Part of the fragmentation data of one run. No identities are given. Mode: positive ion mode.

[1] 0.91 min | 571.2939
89.0392 369
148.0407 564
177.9480 433
183.9615 388
193.0514 493
223.0513 298
237.0632 634
238.0432 383
252.0762 404
254.0845 999
278.0851 305
279.0840 411
280.0636 499
282.0773 333
295.0560 326
296.0847 747
304.0869 570
322.1019 437
333.0817 576
339.1268 862
351.0864 305
367.1120 322
370.1055 631
393.1089 690
398.9572 515
413.1303 778
455.1438 294
553.1422 418

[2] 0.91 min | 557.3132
58.0526 349
69.0150 275
111.0219 198
112.0481 115
123.0126 322
124.8943 110
130.0331 206
140.9517 162
150.0155 155
157.9698 172
165.0627 202
196.0494 396
210.0897 186
221.0433 116
222.1031 261
240.1131 362
241.1076 124
249.0557 158
264.1066 294
281.0385 119
282.1172 341
308.1232 993
310.0966 164
324.1209 140
325.1484 999
326.1447 198
339.1067 238
353.1488 227

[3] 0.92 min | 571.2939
67.0378 285
109.0108 326
114.0343 285
122.0270 149
152.0493 157
182.9742 182
196.0490 322
199.9285 242
209.0450 431
254.0881 176
279.0618 319
280.0742 380
281.0786 526
282.0784 317
296.0961 999
321.1158 222
322.1013 212
323.1069 243
324.0849 399
339.0775 217
339.1111 469
349.1214 190
350.0840 208
371.1119 389
412.1099 155
437.1350 345
454.8557 318
456.1490 189

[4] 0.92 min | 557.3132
86.0427 214
89.0364 174
99.0405 249
116.0810 215
145.0536 213
187.9663 668
193.0238 147
194.9990 172
236.0876 172
239.0379 224
239.0751 175
240.1161 299
247.0517 107
248.0769 113
267.0647 204
282.1124 155
283.1121 132
292.1041 110
295.0743 223
300.2702 114
320.1179 118
325.1410 999
337.1395 91
351.1277 208
353.1348 394
356.1319 290
441.1597 218
457.7829 139

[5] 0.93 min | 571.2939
60.0299 595
69.0183 623
98.0697 760
111.0598 440
150.0526 731
165.0620 974
180.0533 578
181.0154 421
185.0200 438
207.1041 421
213.0324 468
249.0648 413
254.0854 905
282.0855 776
282.1140 666
290.1017 447
296.0942 999
297.0684 431
304.0903 416
321.1198 872
322.1026 552
339.1339 672
340.1176 619
368.1031 410
370.1022 373
371.1112 402
388.1070 447
404.1035 392

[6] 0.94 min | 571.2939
73.0639 547
89.0566 391
94.0620 454
141.9917 494
143.0049 347
166.0803 454
167.0882 452
179.0828 310
189.0788 593
193.0916 680
240.1001 490
241.1154 594
250.1482 342
251.0853 421
267.1259 653
278.1711 344
279.1795 446
282.1778 999
292.1586 479
295.1192 515
304.1514 318
323.1702 442
324.1415 314
325.1660 353
339.1961 776
393.2060 413
455.2591 380
513.9958 368

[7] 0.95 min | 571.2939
70.0532 347
97.0552 251
111.0197 471
125.0814 288
165.0633 433
179.0500 261
198.0802 251
199.0235 339
222.0815 261
223.0631 257
235.0593 307
263.0388 492
282.1373 568
287.0844 308
296.1021 246
308.0906 281
309.1057 336
321.1151 634
321.1377 551
324.1137 261
325.1494 316
334.1082 717
339.1373 999
340.1413 374
367.1284 397
368.0963 282
370.1159 303
384.8368 314

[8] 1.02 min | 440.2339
52.9263 50
55.0395 999
57.0189 562
65.0191 246
69.0178 435
84.0590 211
106.0071 97
108.0170 378
112.9968 170
120.0073 381
121.0153 154
123.0576 277
130.0322 271
133.0375 150
161.0268 189
163.0162 38
166.0110 283
175.9378 43
175.9624 109
205.9418 212
263.0609 117
273.0586 310
274.0594 117
280.0358 66

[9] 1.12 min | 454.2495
57.0296 388
58.0267 380
69.0318 397
70.0374 766
78.0318 484
82.0628 589
84.0825 344
98.0923 353
110.0766 397
112.0715 547
116.0648 95
117.0690 420
132.0418 757
136.0585 999
138.0178 153
148.0734 491
156.9932 378
158.0520 237
169.0523 303
175.0594 153
229.0282 95
240.8192 278
266.0665 170
330.0635 196

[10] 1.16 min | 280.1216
53.0311 201
54.0146 211
55.0230 338
67.0221 436
68.0301 662
69.0355 999
73.9974 310
79.0193 391
80.0123 228
81.0353 270
84.9857 201
89.0245 259
90.0311 359
94.0280 788
96.0301 352
96.0476 217
106.0275 255
119.0195 324
119.0320 258
121.0375 757
122.0407 366
123.0540 586
133.0226 338
135.0392 205
140.0329 538
141.0334 206
160.9866 251
169.0398 211

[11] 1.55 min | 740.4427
70.0466 72
86.0362 31
92.0249 76
112.0459 33
113.0463 32
160.0425 32
168.0350 31
169.0439 44
170.0499 60
195.0420 48
196.0511 47
197.0574 999
198.0595 163
210.0633 73
211.0649 36
224.0683 32
225.0810 998
226.0833 138
281.1269 41

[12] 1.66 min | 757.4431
69.0248 401
86.0505 271
107.0466 122
111.0789 176
112.0616 598
117.0426 218
129.0875 224
142.0663 171
153.0825 511
154.0680 214
162.0337 122
162.0571 491
170.0611 130
171.0917 215
179.0970 229
184.0769 999
185.0875 445
188.0687 257
195.0695 505
196.0696 160
197.1088 272
212.0914 824
213.0955 210
238.0703 213
238.1042 384
239.1137 126
267.1540 143
280.1106 181

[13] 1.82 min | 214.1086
51.0227 917
52.0314 40
54.0052 83
54.0363 711
56.0497 467
63.0212 236
65.0380 344
67.0150 39
67.0381 113
70.0260 44
77.0375 999
78.0404 280
80.0455 437
81.0445 86
82.0440 137
89.0401 317
90.0438 374
91.0512 197
93.0421 143
103.0558 51
115.0504 278
131.0454 130
143.0674 293
144.0637 100
198.8049 85

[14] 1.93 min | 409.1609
55.0463 215
73.0181 320
79.0481 137
85.0175 156
92.0367 455
93.0480 356
94.0515 139
103.0423 79
106.0550 299
110.0474 999
120.0668 356
121.0479 304
122.0723 298
122.9940 197
144.0630 229
166.9959 113
167.0546 604
168.0606 356
169.0656 232
181.0544 235
182.0638 209
192.0384 190
195.0274 224
195.0719 263
209.0784 247
221.0893 92
225.1123 95
274.0794 137

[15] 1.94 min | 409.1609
56.0412 204
57.0656 161
65.0316 207
67.0312 314
69.0249 266
69.0618 140
70.0569 273
79.0413 205
85.0009 470
91.0420 569
92.0387 836
95.0502 272
110.0500 999
111.0465 135
127.0705 243
131.0562 170
148.0921 252
154.0496 162
167.0544 664
168.0619 309
169.0710 213
170.0782 324
181.0683 312
182.0614 145
195.0703 530
210.0952 263
211.0353 145
236.0905 160

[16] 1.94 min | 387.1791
51.0168 35
77.0294 458
78.0339 39
79.0454 454
91.0433 61
103.0429 130
105.0581 999
106.0603 122

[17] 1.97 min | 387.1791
55.0475 35
77.0298 486
79.0451 521
80.0473 42
91.0426 55
103.0416 233
105.0583 999
106.0609 105

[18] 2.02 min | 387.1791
77.0299 461
78.0331 40
79.0451 511
91.0421 88
93.0589 33
103.0427 181
105.0582 999
106.0620 108

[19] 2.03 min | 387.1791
51.0187 30
69.0237 33
77.0301 509
79.0450 368
91.0429 138
93.0582 33
103.0433 248
105.0582 999
106.0607 96
119.0340 31

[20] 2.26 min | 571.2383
71.0702 43
83.0128 39
86.0985 46
183.0538 93
209.0696 100
210.0679 35
211.0799 50
237.0628 201
238.0642 31
239.0786 174
240.0902 36
250.0400 30
265.0610 614
266.0583 197
267.0729 399
268.0860 61
277.0826 31
283.0688 47
292.0613 60
293.0708 999
294.0563 119
294.0854 710
295.0789 131
305.0841 33
311.0644 176
321.0634 47
321.0826 38
322.0747 33

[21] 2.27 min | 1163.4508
182.1150 36
239.1369 138
283.1581 88
390.1008 32
406.0940 52
452.1020 31
505.1881 48
549.1884 237
550.1962 67
575.2004 38
593.2209 999
594.2218 419
595.2211 84

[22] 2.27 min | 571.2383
86.0958 125
102.0900 45
183.0551 64
209.0668 53
222.0496 43
237.0640 209
238.0663 72
239.0795 164
240.0738 61
250.0490 50
265.0599 584
266.0622 213
267.0738 532
268.0660 35
268.0837 47
278.0826 53
283.0658 82
292.0691 43
293.0699 999
294.0809 474
295.0828 245
306.0755 54
311.0604 257
312.0710 50
321.0739 67
322.0749 56
323.0787 42
348.0835 54

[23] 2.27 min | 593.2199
84.0825 130
86.0951 794
95.0832 201
97.0710 334
130.0868 955
142.0440 172
155.1382 183
182.1173 420
193.1032 51
219.0863 361
263.0753 708
282.0541 329
289.0521 351
301.0549 252
311.0642 910
315.0601 354
316.0620 999
331.0887 403
334.0517 386
335.0762 102
343.1051 285
349.1051 304
355.0463 747
359.0952 460
359.1814 85
361.0669 394

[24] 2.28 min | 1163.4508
160.1312 43
182.1138 41
239.1349 176
283.1613 43
284.1625 33
347.0588 33
362.0641 51
390.0645 45
390.1002 51
406.0995 48
434.0879 33
503.1389 42
505.1832 63
549.1859 354
550.1868 90
575.2013 61
576.2317 37
593.2172 999
594.2170 306
595.2206 97
596.2195 56

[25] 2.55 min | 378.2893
55.0629 327
57.0790 62
66.0591 63
69.0592 34
69.0815 41
80.0607 83
83.1013 42
92.0659 59
93.0732 303
105.0670 55
107.0782 211
108.0872 44
117.0738 90
119.0797 222
129.0677 46
131.0919 37
135.0949 37
141.0977 37
166.0957 68
167.1006 999
168.1082 454
183.1235 157
184.1293 677
185.1326 86
195.1243 127
209.1511 59
210.1409 47
212.1519 106

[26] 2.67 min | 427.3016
54.9598 301
57.0089 476
58.0050 849
66.9924 605
69.0107 999
72.9906 470
78.9949 556
80.9760 751
84.0263 551
90.9956 523
93.0175 712
94.9549 328
95.0291 783
131.0313 700
136.9782 359
150.9901 347
159.0695 322
167.0400 405
183.0595 899
183.0716 703
194.0511 434
208.0722 343
227.0538 318
269.1181 309
285.1693 637
309.1169 416
312.2062 323
325.2260 395

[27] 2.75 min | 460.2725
91.0535 34
132.0748 48
209.1129 33
230.0972 33
231.1013 31
245.1103 34
246.1244 30
256.0928 55
257.1062 118
258.1067 42
259.1186 41
271.1209 402
272.1283 999
273.1325 294
284.1219 37
285.1353 283
286.1435 326
287.1515 389
288.1534 79

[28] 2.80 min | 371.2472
156.0780 45
157.0870 137
158.0926 49
182.0984 44
184.1097 111
185.1132 30
325.1661 64
339.1845 999
340.1884 261
341.1915 56

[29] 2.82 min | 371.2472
156.0773 37
157.0872 129
158.0939 67
182.0940 78
184.1104 189
325.1673 54
339.1839 999
340.1877 327
341.1884 62

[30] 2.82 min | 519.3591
57.0706 31
88.0183 37
117.0567 144
118.0637 345
119.0686 39
120.0780 56
130.0646 98
131.0691 44
132.0790 689
133.0835 58
144.0785 119
145.0858 189
146.0937 47
158.0953 154
159.1014 188
160.1038 37
172.1141 50
174.1273 999
175.1299 90

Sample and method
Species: Antarctic bacteria
Acquired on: Agilent QTOF
Preparation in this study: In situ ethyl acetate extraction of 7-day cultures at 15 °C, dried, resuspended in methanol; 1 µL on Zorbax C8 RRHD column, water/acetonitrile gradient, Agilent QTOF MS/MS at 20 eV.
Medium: M2
Dataset: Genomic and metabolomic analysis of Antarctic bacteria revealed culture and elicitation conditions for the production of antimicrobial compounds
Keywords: Metabolome, Antarctic, Bacteria
Repository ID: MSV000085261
